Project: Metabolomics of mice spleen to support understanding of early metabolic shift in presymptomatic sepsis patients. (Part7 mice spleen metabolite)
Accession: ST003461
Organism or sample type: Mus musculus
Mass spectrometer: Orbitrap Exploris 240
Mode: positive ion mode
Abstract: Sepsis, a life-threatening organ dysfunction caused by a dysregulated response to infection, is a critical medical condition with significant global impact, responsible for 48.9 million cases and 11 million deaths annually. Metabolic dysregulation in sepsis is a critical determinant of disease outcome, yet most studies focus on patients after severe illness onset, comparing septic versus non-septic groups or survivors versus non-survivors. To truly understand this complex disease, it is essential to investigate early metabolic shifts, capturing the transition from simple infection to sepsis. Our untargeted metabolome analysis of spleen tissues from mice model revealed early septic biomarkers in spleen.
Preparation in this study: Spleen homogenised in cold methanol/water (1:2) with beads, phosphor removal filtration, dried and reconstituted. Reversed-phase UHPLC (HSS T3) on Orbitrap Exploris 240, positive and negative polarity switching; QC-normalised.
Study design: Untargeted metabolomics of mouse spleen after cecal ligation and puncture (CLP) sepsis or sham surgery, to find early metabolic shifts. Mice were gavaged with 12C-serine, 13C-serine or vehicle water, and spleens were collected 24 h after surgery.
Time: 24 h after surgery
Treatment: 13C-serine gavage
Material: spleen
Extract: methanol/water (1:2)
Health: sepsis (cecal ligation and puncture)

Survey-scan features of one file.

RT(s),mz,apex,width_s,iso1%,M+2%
378,403.714,6.4e5,3,-,-
378,788.324,6.0e5,3,77,-
378,397.244,5.8e5,6,-,-
378,776.830,5.0e5,3,-,-
378,227.175,4.2e5,5,-,-
378,83.487,3.6e5,3,-,-
379,324.190,1.5e6,3,-,-
379,658.690,1.4e6,2,85,-
379,743.457,1.0e6,3,111,-
379,441.788,8.5e5,3,62,-
379,566.329,8.0e5,4,-,-
379,346.713,7.8e5,3,-,-
379,781.444,7.1e5,3,-,-
379,430.303,6.7e5,3,-,-
379,786.431,6.0e5,3,154,-
379,358.208,5.7e5,3,-,-
379,742.764,4.2e5,3,-,-
379,687.369,4.1e5,6,-,-
379,359.229,3.5e5,4,-,-
379,428.203,3.5e5,3,-,-
379,169.086,3.4e5,4,-,-
379,447.318,2.9e6,3,-,-
379,532.371,2.4e6,3,-,-
379,213.160,2.3e6,3,-,-
379,745.415,2.2e6,3,-,-
379,86.096,2.1e6,3,-,-
379,330.142,1.9e6,3,-,-
379,132.102,1.7e6,3,-,-
379,552.337,1.2e6,3,-,-
379,331.095,1.1e6,3,-,-
379,185.165,1.1e6,3,-,-
379,492.298,1.0e6,3,50,-
379,232.168,9.8e5,3,-,-
379,886.141,8.4e5,3,162,-
379,269.126,8.2e5,3,-,-
379,538.324,8.1e5,2,-,-
379,477.251,8.1e5,3,-,-
379,346.210,7.9e5,3,-,-
379,390.212,7.6e5,3,-,-
379,187.108,7.1e5,5,-,-
379,467.225,6.4e5,3,-,-
379,548.269,4.9e5,3,-,-
379,579.312,4.0e5,3,-,-
379,417.235,4.0e5,3,-,-
379,203.081,3.9e5,5,-,-
379,211.144,3.2e5,5,-,-
380,452.730,3.0e6,3,56,-
380,380.218,2.9e6,3,24,-
380,467.286,2.3e6,2,-,-
380,295.165,2.0e6,3,-,-
380,729.349,2.0e6,3,80,-
380,665.109,1.6e6,3,-,-
380,664.858,1.4e6,3,91,-
380,527.892,1.3e6,3,-,-
380,766.110,1.2e6,3,103,-
380,528.093,1.1e6,3,-,-
380,575.085,1.0e6,3,-,-
380,477.790,9.6e5,3,-,-
380,909.228,9.5e5,2,-,-
380,527.692,9.3e5,3,-,-
380,316.223,9.2e5,2,-,-
380,496.276,8.5e5,3,89,-
380,908.978,8.3e5,3,95,-
380,672.842,7.6e5,3,119,-
380,73.319,7.6e5,3,-,-
380,574.835,7.0e5,3,92,-
380,73.263,6.5e5,3,-,-
380,896.787,5.0e5,3,-,-
380,338.148,4.9e5,5,-,-
380,897.456,3.9e5,3,-,-
380,599.376,3.2e5,3,-,-
380,528.494,3.1e5,3,-,-
380,486.569,1.8e6,3,66,-
380,781.771,1.8e6,3,127,-
380,836.416,1.8e6,3,106,-
380,269.095,1.6e6,3,-,-
380,259.105,1.3e6,3,-,-
380,907.826,1.2e6,3,140,-
380,353.721,1.2e6,3,-,-
380,528.293,8.0e5,3,-,-
380,673.093,7.8e5,3,-,-
380,538.286,7.1e5,2,-,-
380,586.830,5.9e5,3,-,-
380,391.201,5.1e5,3,-,-
380,727.385,4.6e5,3,-,-
380,330.202,4.3e5,5,-,-
380,861.959,3.9e5,3,-,-
380,183.102,3.9e5,5,-,-
380,417.217,3.5e5,3,-,-
380,582.303,3.0e5,3,-,-
380,504.298,2.8e5,3,-,-
381,574.641,2.8e6,3,98,-
381,546.267,2.8e6,3,65,-
381,693.832,2.5e6,3,79,-
381,130.159,1.9e6,3,-,-
381,397.261,1.8e6,3,51,-
381,292.129,1.8e6,3,-,-
381,462.890,1.6e6,3,75,-
381,481.751,1.5e6,3,51,-
381,199.144,9.5e5,3,-,-
381,633.346,8.0e5,3,-,-
381,843.793,7.9e5,3,124,-
381,686.868,6.3e5,3,-,-
381,385.245,5.2e5,3,-,-
381,545.296,4.6e5,4,-,-
381,668.613,4.6e5,5,-,-
381,564.796,3.4e5,3,-,-
381,172.133,2.8e5,3,-,-
382,627.833,2.0e6,3,78,-
382,327.201,1.4e6,3,-,-
382,407.767,1.3e6,3,37,-
382,699.382,1.3e6,3,-,-
382,699.131,1.3e6,3,46,-
382,418.891,1.1e6,3,79,-
382,393.213,1.0e6,3,-,-
382,839.120,9.4e5,3,117,-
382,883.487,8.4e5,3,155,-
382,530.696,8.1e5,3,-,-
382,698.881,7.7e5,3,53,-
382,629.843,7.2e5,3,50,-
382,530.495,5.5e5,3,-,-
382,622.992,4.9e5,3,-,-
382,319.140,2.1e6,3,-,-
382,657.430,1.4e6,3,-,-
382,287.137,1.1e6,3,-,-
382,261.127,1.1e6,5,-,-
382,728.467,9.9e5,3,-,-
382,262.119,7.0e5,3,-,-
382,500.356,6.7e5,3,-,-
382,451.212,5.6e5,3,-,-
382,681.837,4.4e5,3,104,-
382,261.145,4.1e5,3,-,-
383,433.879,2.2e6,3,59,-
383,582.775,2.2e6,3,67,-
383,483.293,1.9e6,3,-,-
383,333.156,1.7e6,3,-,-
383,384.549,1.5e6,3,-,-
383,188.152,1.5e6,3,-,-
383,684.876,1.4e6,3,42,-
383,723.732,1.1e6,3,104,-
383,768.374,1.1e6,6,66,-
383,400.255,1.1e6,3,-,-
383,272.186,1.0e6,3,-,-
383,685.127,1.0e6,3,-,-
383,404.193,9.9e5,3,-,-
383,512.918,8.9e5,2,-,-
383,523.230,6.5e5,3,-,-
383,537.591,5.9e5,3,-,-
383,235.111,5.7e5,3,-,-
383,253.164,4.3e5,3,-,-
383,548.302,4.1e5,2,-,-
383,596.791,3.5e5,5,63,-
383,640.358,3.2e5,9,-,-
384,471.301,1.3e6,2,56,-
384,332.218,1.2e6,3,-,-
384,634.315,1.1e6,3,92,-
384,756.082,1.1e6,2,107,-
384,500.782,9.2e5,3,45,-
384,736.713,7.8e5,3,93,-
384,354.200,6.4e5,3,-,-
384,811.450,4.6e5,3,-,-
384,601.569,3.8e5,3,-,-
384,801.756,3.8e5,3,-,-
384,346.234,3.3e5,4,-,-
384,387.206,3.0e5,4,-,-
384,547.257,3.0e6,3,71,-
384,163.075,2.7e6,3,-,-
384,960.516,2.6e6,3,149,-
384,576.913,2.5e6,3,-,-
384,577.113,2.1e6,3,-,-
384,726.384,1.9e6,4,53,-
384,576.712,1.8e6,3,-,-
384,583.351,1.4e6,3,81,-
384,202.084,1.4e6,3,-,-
384,726.134,1.4e6,3,120,-
384,439.267,1.3e6,3,-,-
384,734.368,1.1e6,3,-,-
384,121.065,1.0e6,3,-,-
384,734.118,8.5e5,3,113,-
384,458.309,7.5e5,3,-,-
384,610.635,7.4e5,3,-,-
384,577.514,6.5e5,2,-,-
384,796.882,5.6e5,3,118,-
384,567.565,5.3e5,3,-,-
384,722.863,4.9e5,3,-,-
384,611.838,4.9e5,3,74,-
384,734.869,4.5e5,3,-,-
384,611.304,4.5e5,3,-,-
384,445.759,3.9e5,3,-,-
384,968.176,3.8e5,3,-,-
384,740.113,3.7e5,4,-,-
384,730.382,3.4e5,3,-,-
384,567.314,3.0e5,4,-,-
384,188.071,2.8e5,3,-,-
385,692.361,2.4e6,3,35,-
385,306.145,2.0e6,3,-,-
385,149.074,1.5e6,3,-,-
385,301.119,1.2e6,3,-,-
385,413.761,1.0e6,3,-,-
385,279.137,9.3e5,3,-,-
385,285.124,7.0e5,2,-,-
385,649.343,3.6e5,3,-,-
386,371.229,1.5e6,3,-,-
386,412.259,1.1e6,3,-,-
386,402.233,9.7e5,3,-,-
386,366.202,6.3e5,5,-,-
386,529.370,6.0e5,3,-,-
386,632.815,3.2e5,3,-,-
386,590.310,3.0e5,5,-,-
386,672.010,2.5e6,3,129,-
386,390.740,1.6e6,4,38,-
386,653.317,9.2e5,3,80,-
386,347.171,4.6e5,3,-,-
386,479.807,2.7e5,3,-,-
387,302.150,3.1e6,3,-,-
387,724.142,3.1e6,3,113,-
387,202.078,2.8e6,5,-,-
387,579.716,1.9e6,2,-,-
387,234.134,1.9e6,3,-,-
387,717.838,1.7e6,3,75,-
387,742.647,1.7e6,3,59,-
387,876.954,1.6e6,3,77,-
387,877.205,1.5e6,3,-,-
387,317.147,1.4e6,3,-,-
387,965.521,1.4e6,3,-,-
387,763.398,1.3e6,3,-,-
387,742.394,1.2e6,3,134,-
387,512.684,1.0e6,3,-,-
387,203.086,9.3e5,5,-,-
387,85.326,9.2e5,3,-,-
387,579.917,9.1e5,3,-,-
387,876.704,8.7e5,3,-,-
387,85.382,8.5e5,3,-,-
387,81.070,7.9e5,3,-,-
387,877.707,7.9e5,3,-,-
387,796.407,7.4e5,3,-,-
387,491.240,7.4e5,3,141,-
387,529.939,7.2e5,3,-,-
387,537.601,6.5e5,3,-,-
387,642.666,6.4e5,3,138,-
387,127.075,5.4e5,3,-,-
387,805.896,4.9e5,3,115,-
387,705.391,4.2e5,3,152,-
387,802.438,3.9e5,3,-,-
387,703.378,3.8e5,3,-,-
387,383.229,3.6e5,3,-,-
388,554.330,3.1e6,3,33,-
388,596.834,2.6e6,3,-,-
388,596.584,2.4e6,3,81,-
388,421.256,1.3e6,3,-,-
388,644.341,1.2e6,3,64,-
388,802.771,1.0e6,2,-,-
388,652.854,9.7e5,4,70,-
388,316.223,9.4e5,3,-,-
388,334.140,9.3e5,3,-,-
388,600.824,7.9e5,3,84,-
388,650.308,6.7e5,3,100,-
388,494.258,6.7e5,3,-,-
388,579.516,6.1e5,3,-,-
388,965.853,5.7e5,3,-,-
388,736.855,5.2e5,3,-,-
388,71.036,4.9e5,3,-,-
388,474.262,4.3e5,3,-,-
388,818.789,1.5e6,3,136,-
388,324.156,1.1e6,2,-,-
388,346.137,7.7e5,3,-,-
388,614.594,7.1e5,3,-,-
388,583.834,6.6e5,3,-,-
388,700.839,6.6e5,3,-,-
388,850.432,6.4e5,3,-,-
388,467.562,5.9e5,3,-,-
388,414.774,5.4e5,3,-,-
388,583.377,4.7e5,5,79,-
388,733.906,4.2e5,3,-,-
388,614.844,4.1e5,3,-,-
388,429.234,2.9e5,3,-,-
389,520.314,2.5e6,3,-,-
389,567.290,2.3e6,3,74,-
389,314.090,2.0e6,3,-,-
389,159.092,1.5e6,3,-,-
389,595.998,1.2e6,2,-,-
389,391.693,7.5e5,3,-,-
389,117.070,6.5e5,4,-,-
389,513.276,6.5e5,3,-,-
389,249.127,5.1e5,3,-,-
389,442.728,4.1e5,3,-,-
389,440.251,3.7e5,3,-,-
389,671.734,3.6e5,3,-,-
390,538.269,1.9e6,3,27,-
390,356.161,1.2e6,3,-,-
390,748.135,1.2e6,3,62,-
390,559.671,1.2e6,3,81,-
390,688.844,1.1e6,3,-,-
390,185.128,9.5e5,3,-,-
390,597.882,8.4e5,3,-,-
390,732.367,8.3e5,3,-,-
390,747.884,7.3e5,2,115,-
390,848.476,7.1e5,3,112,-
390,581.785,7.0e5,3,84,-
390,683.376,6.6e5,2,-,-
390,769.153,6.5e5,3,-,-
390,316.127,5.9e5,5,-,-
390,636.860,5.3e5,3,-,-
390,616.334,4.6e5,3,-,-
390,768.650,4.1e5,3,-,-
390,769.405,3.1e5,3,-,-
390,528.936,2.7e6,3,86,-
390,227.175,2.6e6,3,11,-
390,646.034,2.2e6,3,121,-
390,373.281,1.6e6,3,-,-
390,569.377,1.5e6,3,-,-
390,600.337,1.1e6,3,76,-
390,776.102,1.0e6,3,145,-
390,792.900,9.6e5,3,87,-
390,657.323,7.5e5,3,-,-
390,421.212,7.0e5,3,-,-
390,104.053,6.1e5,3,-,-
390,393.693,5.7e5,3,-,-
390,472.800,5.6e5,3,-,-
390,647.370,3.0e5,3,-,-
391,401.287,2.6e6,3,19,-
391,309.145,2.2e6,3,-,-
391,790.661,1.5e6,3,58,-
391,540.282,1.2e6,3,-,-
391,320.124,1.0e6,3,-,-
391,409.242,8.4e5,3,-,-
391,790.410,8.0e5,4,136,-
391,632.931,6.5e5,3,-,-
391,794.165,6.1e5,3,-,-
391,799.780,6.0e5,3,106,-
391,446.259,5.6e5,3,-,-
391,527.290,5.4e5,3,-,-
391,632.530,5.1e5,3,-,-
391,635.533,3.5e5,3,-,-
391,674.405,3.5e5,3,-,-
391,633.331,3.4e5,3,-,-
391,680.412,3.1e5,3,-,-
392,618.098,1.8e6,3,-,-
392,533.348,1.6e6,3,59,-
392,613.826,1.6e6,3,95,-
392,451.219,1.5e6,7,25,-
392,823.460,1.5e6,3,100,-
392,617.847,1.4e6,3,88,-
392,166.086,1.3e6,3,-,-
392,72.081,1.0e6,5,-,-
392,571.962,1.0e6,3,98,-
392,409.724,9.1e5,3,-,-
392,666.097,7.1e5,3,79,-
392,837.177,5.7e5,3,-,-
392,495.293,5.7e5,3,-,-
392,174.149,5.4e5,3,-,-
392,617.537,5.3e5,3,-,-
392,73.401,4.6e5,3,-,-
392,355.901,4.2e5,3,-,-
392,594.838,4.0e5,3,-,-
392,725.347,4.0e5,3,-,-
392,898.440,3.8e5,3,-,-
392,626.812,3.4e5,4,-,-
392,457.245,3.0e5,3,-,-
392,642.833,2.7e6,3,43,-
392,770.668,2.7e6,3,59,-
392,614.077,2.2e6,3,-,-
392,642.583,2.0e6,3,90,-
392,616.936,1.5e6,3,-,-
392,617.137,1.4e6,3,-,-
392,702.838,1.2e6,3,-,-
392,694.852,1.1e6,3,49,-
392,856.440,1.0e6,3,133,-
392,616.736,8.6e5,3,-,-
392,818.098,8.4e5,3,161,-
392,702.587,8.4e5,3,103,-
392,617.337,8.3e5,3,-,-
392,694.603,7.5e5,3,131,-
392,392.218,6.9e5,3,-,-
392,551.688,6.5e5,3,-,-
392,528.683,6.5e5,3,-,-
392,665.846,5.7e5,3,85,-
392,614.578,5.6e5,3,-,-
392,76.624,5.4e5,3,-,-
392,693.872,5.1e5,3,96,-
392,776.665,4.8e5,3,-,-
392,551.488,4.7e5,3,-,-
392,76.568,4.6e5,3,-,-
392,674.332,4.3e5,3,-,-
392,703.338,3.9e5,3,-,-
392,887.458,3.7e5,3,145,-
392,717.706,3.7e5,3,-,-
392,836.927,3.5e5,4,158,-
392,925.801,3.4e5,3,173,-
392,473.201,3.0e5,5,-,-
392,487.290,3.0e5,4,-,-
392,784.394,3.0e5,4,-,-
392,762.439,2.8e5,3,-,-
393,164.074,1.3e6,3,-,-
393,285.124,1.3e6,3,-,-
393,381.723,1.2e6,3,31,-
393,320.161,1.1e6,3,-,-
393,485.251,8.7e5,3,-,-
393,631.717,7.2e5,3,99,-
393,590.969,5.5e5,3,99,-
